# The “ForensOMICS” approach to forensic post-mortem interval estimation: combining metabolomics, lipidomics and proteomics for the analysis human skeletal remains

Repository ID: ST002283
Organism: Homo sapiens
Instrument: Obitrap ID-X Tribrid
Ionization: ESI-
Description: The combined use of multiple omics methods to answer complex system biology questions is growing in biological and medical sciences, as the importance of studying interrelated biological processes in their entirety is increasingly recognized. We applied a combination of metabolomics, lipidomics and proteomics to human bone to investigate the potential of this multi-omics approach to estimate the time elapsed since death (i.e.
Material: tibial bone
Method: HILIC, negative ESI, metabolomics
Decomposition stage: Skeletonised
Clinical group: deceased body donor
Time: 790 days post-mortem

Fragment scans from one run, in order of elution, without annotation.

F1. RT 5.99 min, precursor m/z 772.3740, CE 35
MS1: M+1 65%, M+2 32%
594.381:100 462.285:89 158.975:68 726.476:56 100.933:42 115.920:40 715.765:19 425.415:19 283.222:19 574.814:18

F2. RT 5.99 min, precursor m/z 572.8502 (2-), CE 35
173.401:100 173.411:96 480.294:42 164.926:37 526.335:37 174.955:23 242.942:22 471.401:22 354.298:21 369.579:20

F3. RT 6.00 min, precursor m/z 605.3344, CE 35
158.975:100 100.933:94 115.920:42 112.985:18 90.005:12 188.172:11 396.026:11 202.791:11 225.899:11 414.975:10

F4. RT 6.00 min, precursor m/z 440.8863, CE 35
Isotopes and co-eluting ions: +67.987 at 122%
174.955:100 304.913:80 146.961:25 89.908:17 183.000:17 193.860:16 222.136:16

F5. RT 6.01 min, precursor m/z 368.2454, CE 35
324.092:100 296.097:47 224.076:36 268.065:22 136.861:18 352.690:18 126.020:18 280.761:17 183.049:17 261.192:15

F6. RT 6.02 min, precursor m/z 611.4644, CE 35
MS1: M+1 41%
611.466:100 225.112:34 391.231:25 193.949:22 565.377:21 199.954:20 493.515:20 173.022:18 224.844:17 197.046:17

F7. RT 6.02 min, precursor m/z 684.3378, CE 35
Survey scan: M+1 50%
506.320:100 112.985:66 638.417:63 542.784:34 662.335:31 681.517:31 144.066:30 431.949:30 443.835:30 360.901:30

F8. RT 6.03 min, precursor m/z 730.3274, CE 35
684.436:100 462.288:93 552.338:90 594.385:59 100.934:38 158.975:29 115.921:25 375.240:17 200.034:16 480.296:16

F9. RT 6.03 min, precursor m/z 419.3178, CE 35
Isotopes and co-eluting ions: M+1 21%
89.024:100 148.956:60 357.282:45 375.272:36 106.102:31 359.371:29 84.965:28 65.059:26 131.960:26

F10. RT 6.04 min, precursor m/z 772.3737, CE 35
594.381:100 158.975:54 462.286:52 726.477:45 100.933:42 255.274:17 88.994:10

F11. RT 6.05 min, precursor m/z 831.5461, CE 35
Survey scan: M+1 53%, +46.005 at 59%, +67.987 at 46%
112.985:100 637.435:59 351.869:57 277.767:55 372.000:54 194.876:45 208.891:41 173.131:40 134.079:38 99.040:33

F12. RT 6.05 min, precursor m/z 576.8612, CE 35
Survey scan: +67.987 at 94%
304.913:100 174.955:80 440.889:19 82.905:18 549.269:17 124.028:17 146.170:17 148.901:16 101.102:15 250.305:15
